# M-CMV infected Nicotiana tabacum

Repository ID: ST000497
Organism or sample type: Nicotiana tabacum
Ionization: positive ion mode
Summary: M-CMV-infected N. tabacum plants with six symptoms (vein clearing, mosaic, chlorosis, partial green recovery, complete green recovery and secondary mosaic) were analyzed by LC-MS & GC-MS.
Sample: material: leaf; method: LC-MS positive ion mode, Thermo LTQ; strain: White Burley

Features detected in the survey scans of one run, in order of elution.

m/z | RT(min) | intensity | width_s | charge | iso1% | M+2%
667.4 | 4.93 | 3.5e4 | 2 | 1 | 44 | -
245.3 | 4.93 | 3.1e4 | 2 | - | - | -
223.2 | 4.93 | 2.8e4 | 3 | - | - | -
523.5 | 4.93 | 1.9e4 | 5 | - | - | -
587.6 | 4.93 | 1.7e4 | 8 | - | - | -
527.6 | 4.93 | 1.1e4 | 15 | - | - | -
529.6 | 4.93 | 4.3e4 | 5 | 1 | 43 | -
552.6 | 4.93 | 2.6e4 | 2 | 1 | 49 | -
541.3 | 4.93 | 2.2e4 | 5 | - | - | -
524.3 | 4.93 | 1.5e4 | 6 | - | - | -
879.9 | 4.93 | 1.4e4 | 4 | - | - | -
891.9 | 4.93 | 1.3e4 | 4 | - | - | -
619.7 | 4.93 | 1.2e4 | 8 | - | - | -
195.1 | 4.94 | 3.9e4 | 8 | - | - | -
536.4 | 4.94 | 2.5e4 | 2 | - | - | -
537.3 | 4.94 | 1.6e4 | 5 | - | - | -
501.4 | 4.94 | 1.5e4 | 2 | - | - | -
313.3 | 4.95 | 5.2e4 | 2 | - | - | -
197.1 | 4.95 | 3.8e4 | 11 | - | - | -
418.3 | 4.95 | 2.4e4 | 2 | - | - | -
101.1 | 4.95 | 1.7e4 | 26 | - | - | -
777.6 | 4.95 | 1.5e4 | 4 | - | - | -
423.5 | 4.95 | 1.4e4 | 5 | - | - | -
439.4 | 4.95 | 1.3e4 | 4 | - | - | -
464.2 | 4.95 | 1.3e4 | 3 | - | - | -
386.4 | 4.95 | 1.1e4 | 5 | - | - | -
452.4 | 4.95 | 1.1e4 | 5 | - | - | -
620.7 | 4.95 | 1.0e4 | 7 | - | - | -
761.4 | 4.95 | 9.8e3 | 12 | - | - | -
683.1 | 4.95 | 6.0e4 | 2 | 1 | 45 | -
403.4 | 4.95 | 4.2e4 | 3 | - | - | -
450.3 | 4.95 | 3.5e4 | 2 | 1 | 38 | -
375.4 | 4.95 | 2.6e4 | 3 | - | - | -
295.3 | 4.95 | 2.5e4 | 2 | - | - | -
999.9 | 4.95 | 2.4e4 | 2 | - | - | -
705.4 | 4.95 | 1.9e4 | 4 | 1 | 50 | -
443.3 | 4.95 | 1.6e4 | 2 | - | - | -
679.4 | 4.95 | 1.4e4 | 3 | - | - | -
376.3 | 4.95 | 1.4e4 | 3 | - | - | -
549.4 | 4.95 | 1.3e4 | 4 | - | - | -
746.6 | 4.95 | 1.3e4 | 2 | - | - | -
789.9 | 4.95 | 1.2e4 | 5 | - | - | -
474.4 | 4.95 | 1.2e4 | 6 | - | - | -
780.7 | 4.95 | 1.1e4 | 3 | - | - | -
772.2 | 4.95 | 1.0e4 | 5 | - | - | -
621.5 | 4.95 | 1.0e4 | 9 | - | - | -
764.3 | 4.95 | 1.0e4 | 2 | - | - | -
681.4 | 4.95 | 1.0e4 | 3 | - | - | -
742.7 | 4.95 | 1.0e4 | 8 | - | - | -
372.3 | 4.96 | 4.9e4 | 2 | 1 | 34 | -
387.3 | 4.96 | 4.0e4 | 2 | - | - | -
247.3 | 4.96 | 3.6e4 | 2 | - | - | -
612.3 | 4.96 | 3.4e4 | 2 | 1 | 41 | -
599.5 | 4.96 | 3.0e4 | 6 | - | - | -
733.9 | 4.96 | 2.5e4 | 5 | - | - | -
584.2 | 4.96 | 2.1e4 | 3 | - | - | -
611.1 | 4.96 | 2.0e4 | 4 | - | - | -
554.5 | 4.96 | 2.0e4 | 2 | - | - | -
762.7 | 4.96 | 2.0e4 | 3 | 1 | 73 | -
687.5 | 4.96 | 1.6e4 | 5 | - | - | -
594.6 | 4.96 | 1.6e4 | 7 | - | - | -
725.2 | 4.96 | 1.6e4 | 5 | - | - | -
555.5 | 4.96 | 1.5e4 | 2 | - | - | -
692.5 | 4.96 | 1.4e4 | 2 | - | - | -
460.4 | 4.96 | 1.4e4 | 2 | - | - | -
602.7 | 4.96 | 1.3e4 | 2 | - | - | -
263.3 | 4.96 | 1.3e4 | 7 | - | - | -
368.3 | 4.96 | 1.2e4 | 2 | - | - | -
730.7 | 4.96 | 1.1e4 | 3 | - | - | -
325.3 | 4.96 | 1.0e4 | 12 | - | - | -
919.8 | 4.97 | 5.2e4 | 2 | 1 | 61 | -
734.4 | 4.97 | 4.8e4 | 3 | 1 | 49 | -
739.6 | 4.97 | 3.8e4 | 3 | 1 | 54 | -
455.4 | 4.97 | 3.3e4 | 3 | - | - | -
600.6 | 4.97 | 2.9e4 | 3 | - | - | -
589.3 | 4.97 | 2.2e4 | 3 | 1 | 53 | -
686.4 | 4.97 | 1.9e4 | 3 | - | - | -
709.5 | 4.97 | 1.3e4 | 4 | - | - | -
797.7 | 4.97 | 1.3e4 | 4 | 1 | 73 | -
883.5 | 4.97 | 1.2e4 | 10 | - | - | -
500.3 | 4.97 | 1.1e4 | 9 | - | - | -
547.5 | 4.97 | 5.8e4 | 2 | 1 | 31 | -
401.4 | 4.97 | 5.8e4 | 2 | 1 | 25 | -
713.6 | 4.97 | 3.1e4 | 2 | 1 | 30 | -
396.3 | 4.97 | 2.4e4 | 2 | 1 | 42 | -
471.5 | 4.97 | 1.5e4 | 2 | - | - | -
485.2 | 4.97 | 1.5e4 | 3 | - | - | -
645.3 | 4.97 | 1.3e4 | 3 | - | - | -
593.5 | 4.98 | 3.7e4 | 3 | - | - | -
617.5 | 4.98 | 3.7e4 | 5 | 1 | 45 | -
588.3 | 4.98 | 3.4e4 | 3 | - | - | -
525.5 | 4.98 | 3.1e4 | 6 | - | - | -
875.8 | 4.98 | 2.5e4 | 3 | 1 | 61 | -
485.4 | 4.98 | 1.7e4 | 3 | - | - | -
242.4 | 4.98 | 1.3e4 | 2 | - | - | -
918.9 | 4.98 | 1.3e4 | 2 | - | - | -
495.4 | 4.98 | 1.2e4 | 4 | - | - | -
645.6 | 4.98 | 1.2e4 | 2 | - | - | -
489.1 | 4.98 | 9.9e3 | 2 | - | - | -
501.5 | 4.99 | 2.5e4 | 2 | - | - | -
891.1 | 4.99 | 2.3e4 | 4 | - | - | -
569.5 | 4.99 | 1.8e4 | 6 | 1 | 54 | -
765.7 | 4.99 | 1.2e4 | 3 | - | - | -
564.3 | 4.99 | 1.1e4 | 2 | - | - | -
453.3 | 4.99 | 1.0e4 | 4 | - | - | -
996.0 | 5.00 | 5.1e4 | 3 | - | - | -
342.3 | 5.00 | 1.7e4 | 6 | - | - | -
879.6 | 5.00 | 1.7e4 | 5 | - | - | -
327.3 | 5.00 | 1.3e4 | 9 | - | - | -
863.4 | 5.00 | 1.1e4 | 4 | - | - | -
997.6 | 5.00 | 3.9e4 | 2 | - | - | -
235.2 | 5.00 | 2.2e4 | 3 | - | - | -
796.8 | 5.00 | 1.5e4 | 3 | - | - | -
601.5 | 5.00 | 1.2e4 | 10 | - | - | -
793.9 | 5.00 | 1.0e4 | 3 | - | - | -
994.9 | 5.01 | 3.8e4 | 2 | - | - | -
628.3 | 5.01 | 2.7e4 | 2 | 1 | 39 | -
796.0 | 5.01 | 1.3e4 | 2 | - | - | -
988.5 | 5.01 | 1.0e4 | 5 | - | - | -
352.4 | 5.01 | 9.8e3 | 5 | - | - | -
995.3 | 5.02 | 5.0e4 | 4 | - | - | -
812.6 | 5.02 | 3.3e4 | 3 | 1 | 58 | -
331.4 | 5.02 | 3.3e4 | 3 | - | - | -
461.5 | 5.02 | 2.6e4 | 2 | - | - | -
998.2 | 5.02 | 2.0e4 | 3 | - | - | -
505.4 | 5.02 | 1.9e4 | 4 | - | - | -
286.5 | 5.02 | 1.9e4 | 3 | - | - | -
457.5 | 5.02 | 1.5e4 | 4 | - | - | -
822.9 | 5.02 | 1.5e4 | 4 | - | - | -
699.5 | 5.02 | 1.4e4 | 3 | - | - | -
519.6 | 5.02 | 1.2e4 | 4 | - | - | -
623.5 | 5.02 | 1.2e4 | 4 | - | - | -
520.3 | 5.02 | 1.1e4 | 5 | - | - | -
412.6 | 5.02 | 1.1e4 | 3 | - | - | -
567.4 | 5.02 | 1.0e4 | 3 | - | - | -
272.4 | 5.02 | 5.5e4 | 3 | - | - | -
266.1 | 5.02 | 3.3e4 | 2 | - | - | -
271.3 | 5.02 | 3.3e4 | 2 | - | - | -
322.3 | 5.02 | 2.6e4 | 3 | - | - | -
815.7 | 5.02 | 2.5e4 | 3 | 1 | 65 | -
291.3 | 5.02 | 2.3e4 | 2 | - | - | -
992.0 | 5.02 | 2.2e4 | 4 | - | - | -
826.0 | 5.02 | 1.7e4 | 3 | - | - | -
526.5 | 5.02 | 1.6e4 | 3 | - | - | -
880.3 | 5.02 | 1.5e4 | 9 | - | - | -
823.9 | 5.02 | 1.3e4 | 5 | - | - | -
691.8 | 5.02 | 1.1e4 | 6 | - | - | -
802.7 | 5.02 | 1.1e4 | 7 | - | - | -
565.4 | 5.02 | 1.0e4 | 15 | - | - | -
667.2 | 5.02 | 1.0e4 | 3 | - | - | -
244.2 | 5.03 | 5.7e4 | 2 | - | - | -
340.3 | 5.03 | 4.0e4 | 2 | - | - | -
249.2 | 5.03 | 2.3e4 | 2 | - | - | -
882.5 | 5.03 | 1.9e4 | 5 | - | - | -
314.4 | 5.03 | 1.8e4 | 3 | - | - | -
653.6 | 5.03 | 1.6e4 | 8 | - | - | -
237.2 | 5.03 | 1.6e4 | 14 | - | - | -
610.4 | 5.03 | 1.4e4 | 14 | - | - | -
909.6 | 5.03 | 1.1e4 | 3 | - | - | -
251.3 | 5.04 | 3.3e4 | 3 | - | - | -
332.5 | 5.04 | 2.2e4 | 6 | - | - | -
669.6 | 5.04 | 2.0e4 | 5 | 1 | 51 | -
759.6 | 5.04 | 1.2e4 | 3 | 1 | 67 | -
573.4 | 5.04 | 1.2e4 | 5 | - | - | -
636.4 | 5.04 | 1.0e4 | 3 | - | - | -
417.3 | 5.04 | 1.0e4 | 7 | - | - | -
758.8 | 5.04 | 9.9e3 | 3 | - | - | -
284.5 | 5.05 | 5.9e4 | 2 | - | - | -
815.0 | 5.05 | 2.2e4 | 3 | - | - | -
546.0 | 5.05 | 1.7e4 | 2 | - | - | -
664.3 | 5.05 | 1.3e4 | 3 | - | - | -
996.4 | 5.05 | 5.1e4 | 2 | - | - | -
793.5 | 5.05 | 3.7e4 | 2 | 1 | 33 | -
846.7 | 5.05 | 3.5e4 | 2 | - | - | -
355.5 | 5.05 | 3.0e4 | 3 | - | - | -
551.5 | 5.05 | 2.8e4 | 3 | - | - | -
298.4 | 5.05 | 2.0e4 | 2 | - | - | -
878.8 | 5.05 | 1.9e4 | 3 | - | - | -
349.4 | 5.05 | 1.8e4 | 2 | 1 | 37 | -
792.9 | 5.05 | 1.8e4 | 3 | - | - | -
365.4 | 5.05 | 1.8e4 | 6 | - | - | -
510.7 | 5.05 | 1.6e4 | 5 | - | - | -
447.5 | 5.05 | 1.4e4 | 2 | - | - | -
374.4 | 5.05 | 1.4e4 | 3 | - | - | -
423.5 | 5.05 | 1.1e4 | 7 | - | - | -
992.9 | 5.05 | 9.9e3 | 4 | - | - | -
639.3 | 5.06 | 3.7e4 | 2 | - | - | -
327.6 | 5.06 | 3.4e4 | 3 | - | - | -
588.6 | 5.06 | 1.1e4 | 3 | - | - | -
329.3 | 5.07 | 4.5e4 | 2 | - | - | -
257.2 | 5.07 | 3.2e4 | 2 | - | - | -
360.4 | 5.07 | 1.7e4 | 5 | - | - | -
489.4 | 5.07 | 1.0e4 | 3 | - | - | -
865.6 | 5.07 | 1.0e4 | 5 | - | - | -
598.3 | 5.07 | 6.0e4 | 3 | 1 | 49 | 20
502.3 | 5.07 | 2.2e4 | 2 | - | - | -
274.5 | 5.07 | 1.8e4 | 2 | - | - | -
713.7 | 5.07 | 1.5e4 | 6 | - | - | -
637.6 | 5.07 | 1.5e4 | 6 | - | - | -
480.5 | 5.07 | 1.3e4 | 3 | - | - | -
883.0 | 5.07 | 1.3e4 | 3 | - | - | -
908.8 | 5.07 | 1.2e4 | 5 | - | - | -
458.4 | 5.07 | 1.1e4 | 6 | - | - | -
648.4 | 5.07 | 1.0e4 | 3 | - | - | -
671.2 | 5.07 | 1.0e4 | 3 | - | - | -
344.4 | 5.08 | 4.6e4 | 4 | - | - | -
603.5 | 5.08 | 4.4e4 | 3 | 1 | 43 | 22
312.3 | 5.08 | 4.4e4 | 3 | - | - | -
297.2 | 5.08 | 2.0e4 | 3 | - | - | -
583.6 | 5.08 | 1.9e4 | 6 | 1 | 49 | -
429.3 | 5.08 | 1.5e4 | 4 | - | - | -
773.5 | 5.08 | 1.2e4 | 6 | - | - | -
659.4 | 5.09 | 4.0e4 | 3 | 1 | 31 | -
250.2 | 5.09 | 1.8e4 | 3 | - | - | -
700.8 | 5.09 | 1.2e4 | 2 | - | - | -
567.4 | 5.10 | 2.6e4 | 3 | 1 | 34 | -
359.4 | 5.10 | 4.7e4 | 2 | - | - | -
381.4 | 5.10 | 4.3e4 | 3 | 1 | 31 | -
609.4 | 5.10 | 1.3e4 | 9 | - | - | -
513.5 | 5.10 | 1.0e4 | 17 | - | - | -
715.6 | 5.11 | 5.7e4 | 2 | 1 | 35 | 19
358.6 | 5.11 | 4.7e4 | 2 | - | - | -
857.9 | 5.11 | 1.9e4 | 3 | - | - | -
711.5 | 5.11 | 1.5e4 | 9 | - | - | -
320.3 | 5.11 | 1.2e4 | 4 | - | - | -
95.3 | 5.12 | 4.7e4 | 3 | - | - | -
254.3 | 5.12 | 2.6e4 | 3 | - | - | -
615.4 | 5.12 | 1.8e4 | 2 | - | - | -
734.4 | 5.12 | 1.5e4 | 4 | - | - | -
511.4 | 5.13 | 5.8e4 | 2 | 1 | 23 | -
750.8 | 5.13 | 4.1e4 | 2 | - | - | -
506.4 | 5.13 | 3.8e4 | 1 | - | - | -
441.5 | 5.13 | 3.5e4 | 2 | 1 | 29 | -
436.3 | 5.13 | 3.5e4 | 3 | - | - | -
440.6 | 5.13 | 2.8e4 | 3 | - | - | -
295.2 | 5.13 | 2.6e4 | 5 | - | - | -
850.6 | 5.13 | 2.5e4 | 2 | - | - | -
685.3 | 5.13 | 2.2e4 | 5 | 1 | 66 | -
315.2 | 5.13 | 2.2e4 | 3 | - | - | -
746.4 | 5.13 | 2.1e4 | 4 | 1 | 41 | -
945.8 | 5.13 | 1.7e4 | 3 | 1 | 96 | -
455.4 | 5.13 | 1.5e4 | 4 | - | - | -
578.2 | 5.13 | 1.4e4 | 4 | 1 | 51 | -
836.6 | 5.13 | 1.3e4 | 8 | 1 | 59 | -
774.8 | 5.13 | 1.3e4 | 6 | - | - | -
697.5 | 5.13 | 1.3e4 | 5 | - | - | -
940.3 | 5.13 | 1.2e4 | 2 | - | - | -
104.9 | 5.13 | 1.2e4 | 5 | - | - | -
724.9 | 5.13 | 1.2e4 | 2 | - | - | -
863.7 | 5.13 | 1.0e4 | 3 | - | - | -
948.3 | 5.13 | 1.0e4 | 5 | - | - | -
759.1 | 5.13 | 5.4e4 | 2 | 1 | 40 | 26
415.3 | 5.13 | 5.2e4 | 2 | 1 | 30 | -
852.2 | 5.13 | 3.4e4 | 1 | 1 | 60 | -
317.4 | 5.13 | 3.2e4 | 3 | - | - | -
502.3 | 5.13 | 2.8e4 | 2 | - | - | -
231.1 | 5.13 | 2.2e4 | 2 | - | - | -
446.3 | 5.13 | 2.2e4 | 3 | 1 | 35 | -
758.2 | 5.13 | 2.1e4 | 2 | - | - | -
372.4 | 5.13 | 1.9e4 | 3 | - | - | -
453.4 | 5.13 | 1.8e4 | 2 | - | - | -
293.4 | 5.13 | 1.8e4 | 3 | - | - | -
593.5 | 5.13 | 1.6e4 | 6 | - | - | -
588.4 | 5.13 | 1.6e4 | 4 | - | - | -
577.2 | 5.13 | 1.6e4 | 2 | - | - | -
488.3 | 5.13 | 1.3e4 | 2 | - | - | -
810.8 | 5.13 | 1.1e4 | 5 | - | - | -
883.3 | 5.13 | 1.1e4 | 6 | - | - | -
751.8 | 5.14 | 4.7e4 | 2 | 1 | 47 | 28
799.7 | 5.14 | 4.1e4 | 2 | 1 | 39 | -
668.5 | 5.14 | 3.8e4 | 5 | 1 | 42 | 23
794.3 | 5.14 | 3.1e4 | 2 | - | - | -
253.3 | 5.14 | 3.1e4 | 3 | - | - | -
757.0 | 5.14 | 2.6e4 | 2 | - | - | -
489.5 | 5.14 | 2.6e4 | 3 | - | - | -
665.2 | 5.14 | 2.1e4 | 3 | - | - | -
352.4 | 5.14 | 1.3e4 | 9 | - | - | -
793.5 | 5.14 | 1.3e4 | 3 | - | - | -
484.3 | 5.14 | 1.3e4 | 2 | - | - | -
454.6 | 5.14 | 1.1e4 | 3 | - | - | -
330.3 | 5.15 | 4.7e4 | 2 | - | - | -
339.3 | 5.15 | 4.5e4 | 4 | - | - | -
668.2 | 5.15 | 4.2e4 | 4 | 1 | 37 | 20
239.2 | 5.15 | 4.1e4 | 2 | - | - | -
217.2 | 5.15 | 3.3e4 | 3 | - | - | -
335.3 | 5.15 | 2.6e4 | 2 | - | - | -
331.4 | 5.15 | 2.3e4 | 2 | - | - | -
285.3 | 5.15 | 1.8e4 | 2 | - | - | -
725.4 | 5.15 | 1.7e4 | 3 | 1 | 51 | -
589.4 | 5.15 | 1.4e4 | 5 | - | - | -
623.7 | 5.15 | 1.2e4 | 6 | - | - | -
705.4 | 5.15 | 1.1e4 | 2 | - | - | -
977.7 | 5.15 | 1.0e4 | 8 | - | - | -
464.3 | 5.15 | 3.3e4 | 2 | - | - | -
691.5 | 5.15 | 2.3e4 | 3 | - | - | -
965.3 | 5.15 | 2.0e4 | 3 | - | - | -
336.4 | 5.15 | 1.2e4 | 7 | - | - | -
442.8 | 5.16 | 3.8e4 | 3 | - | - | -
257.3 | 5.16 | 3.7e4 | 2 | - | - | -
553.5 | 5.16 | 2.6e4 | 2 | 1 | 51 | -
611.5 | 5.16 | 2.0e4 | 3 | - | - | -
780.8 | 5.16 | 1.7e4 | 5 | - | - | -
258.3 | 5.16 | 1.5e4 | 5 | - | - | -
966.8 | 5.16 | 1.4e4 | 3 | - | - | -
878.7 | 5.16 | 1.1e4 | 2 | - | - | -
931.4 | 5.16 | 1.0e4 | 3 | - | - | -
340.2 | 5.17 | 3.9e4 | 3 | - | - | -
701.5 | 5.17 | 3.8e4 | 2 | 1 | 34 | -
443.3 | 5.17 | 3.6e4 | 2 | - | - | -
275.3 | 5.17 | 3.3e4 | 3 | 1 | 27 | -
710.3 | 5.17 | 2.4e4 | 6 | - | - | -
828.6 | 5.17 | 2.4e4 | 3 | - | - | -
881.7 | 5.17 | 2.3e4 | 7 | - | - | -
444.2 | 5.17 | 1.9e4 | 2 | - | - | -
703.4 | 5.17 | 1.7e4 | 2 | - | - | -
696.4 | 5.17 | 1.5e4 | 3 | - | - | -
610.1 | 5.17 | 1.0e4 | 3 | - | - | -
864.7 | 5.17 | 1.4e4 | 4 | - | - | -
694.2 | 5.18 | 2.0e4 | 2 | - | - | -
342.7 | 5.18 | 9.9e3 | 3 | - | - | -
328.2 | 5.19 | 5.8e4 | 2 | - | - | -
667.3 | 5.19 | 4.2e4 | 3 | - | - | -
699.5 | 5.19 | 4.1e4 | 3 | - | - | -
404.3 | 5.19 | 2.2e4 | 3 | - | - | -
409.4 | 5.19 | 2.2e4 | 3 | - | - | -
216.3 | 5.19 | 1.5e4 | 7 | - | - | -
284.3 | 5.19 | 1.2e4 | 4 | - | - | -
731.0 | 5.19 | 1.2e4 | 4 | - | - | -
722.5 | 5.19 | 1.1e4 | 5 | - | - | -
464.2 | 5.19 | 5.3e4 | 2 | 1 | 27 | -
294.2 | 5.19 | 4.7e4 | 2 | - | - | -
469.5 | 5.19 | 4.1e4 | 2 | - | - | -
387.4 | 5.19 | 2.3e4 | 2 | - | - | -
743.6 | 5.19 | 1.4e4 | 2 | - | - | -
388.4 | 5.19 | 1.2e4 | 4 | - | - | -
283.5 | 5.19 | 1.0e4 | 3 | - | - | -
370.2 | 5.20 | 3.9e4 | 3 | - | - | -
310.3 | 5.20 | 3.9e4 | 2 | - | - | -
489.5 | 5.20 | 3.7e4 | 2 | 1 | 45 | -
407.5 | 5.20 | 3.4e4 | 3 | 1 | 36 | -
309.3 | 5.20 | 3.2e4 | 3 | - | - | -
529.6 | 5.20 | 2.3e4 | 2 | - | - | -
315.3 | 5.20 | 2.0e4 | 2 | - | - | -
368.6 | 5.20 | 2.0e4 | 2 | - | - | -
684.4 | 5.20 | 2.0e4 | 2 | - | - | -
755.2 | 5.20 | 1.5e4 | 4 | 1 | 63 | -
635.7 | 5.20 | 1.2e4 | 3 | - | - | -
263.3 | 5.21 | 5.6e4 | 2 | - | - | -
95.5 | 5.21 | 5.4e4 | 2 | - | - | -
249.3 | 5.21 | 4.1e4 | 2 | 1 | 25 | -
243.5 | 5.21 | 3.7e4 | 3 | - | - | -
265.3 | 5.21 | 3.3e4 | 2 | - | - | -
245.2 | 5.21 | 2.6e4 | 3 | - | - | -
264.3 | 5.21 | 1.8e4 | 2 | - | - | -
260.2 | 5.21 | 1.5e4 | 3 | - | - | -
806.6 | 5.21 | 1.2e4 | 3 | - | - | -
744.8 | 5.21 | 1.2e4 | 4 | - | - | -
290.2 | 5.21 | 1.1e4 | 2 | - | - | -
174.2 | 5.21 | 1.1e4 | 5 | - | - | -
373.4 | 5.21 | 1.1e4 | 11 | - | - | -
849.9 | 5.21 | 1.0e4 | 5 | - | - | -
863.1 | 5.22 | 2.2e4 | 2 | - | - | -
105.0 | 5.22 | 1.4e4 | 17 | - | - | -
457.2 | 5.22 | 5.9e4 | 2 | 1 | 38 | -
478.4 | 5.22 | 2.3e4 | 4 | - | - | -
980.1 | 5.22 | 2.0e4 | 2 | - | - | -
982.9 | 5.22 | 1.5e4 | 2 | - | - | -
369.5 | 5.22 | 1.5e4 | 5 | - | - | -
788.5 | 5.22 | 9.9e3 | 3 | - | - | -
229.3 | 5.23 | 3.5e4 | 2 | - | - | -
379.4 | 5.23 | 2.1e4 | 3 | - | - | -
374.3 | 5.23 | 2.1e4 | 5 | - | - | -
717.3 | 5.23 | 1.6e4 | 6 | - | - | -
230.3 | 5.23 | 9.9e3 | 16 | - | - | -
376.4 | 5.24 | 4.0e4 | 2 | - | - | -
375.4 | 5.24 | 2.8e4 | 5 | - | - | -
833.8 | 5.24 | 2.0e4 | 7 | - | - | -
999.0 | 5.24 | 1.7e4 | 3 | - | - | -
747.6 | 5.24 | 1.4e4 | 2 | - | - | -
719.4 | 5.24 | 1.3e4 | 4 | - | - | -
795.5 | 5.24 | 1.1e4 | 3 | - | - | -
799.3 | 5.24 | 1.1e4 | 3 | - | - | -
387.1 | 5.24 | 1.1e4 | 3 | - | - | -
321.4 | 5.24 | 4.3e4 | 2 | - | - | -
662.4 | 5.24 | 3.4e4 | 3 | - | - | -
344.4 | 5.24 | 3.3e4 | 3 | - | - | -
330.2 | 5.24 | 3.0e4 | 2 | - | - | -
644.8 | 5.24 | 2.7e4 | 2 | - | - | -
358.6 | 5.24 | 2.7e4 | 1 | - | - | -
363.3 | 5.24 | 2.7e4 | 3 | - | - | -
397.2 | 5.24 | 2.1e4 | 1 | - | - | -
406.3 | 5.24 | 2.0e4 | 3 | - | - | -
484.5 | 5.24 | 1.9e4 | 3 | - | - | -
291.4 | 5.24 | 1.6e4 | 4 | - | - | -
991.9 | 5.24 | 1.5e4 | 4 | - | - | -
262.2 | 5.24 | 1.5e4 | 7 | - | - | -
881.1 | 5.24 | 1.4e4 | 5 | - | - | -
994.4 | 5.24 | 1.3e4 | 2 | - | - | -
382.7 | 5.24 | 1.3e4 | 2 | - | - | -
485.5 | 5.24 | 1.3e4 | 3 | - | - | -
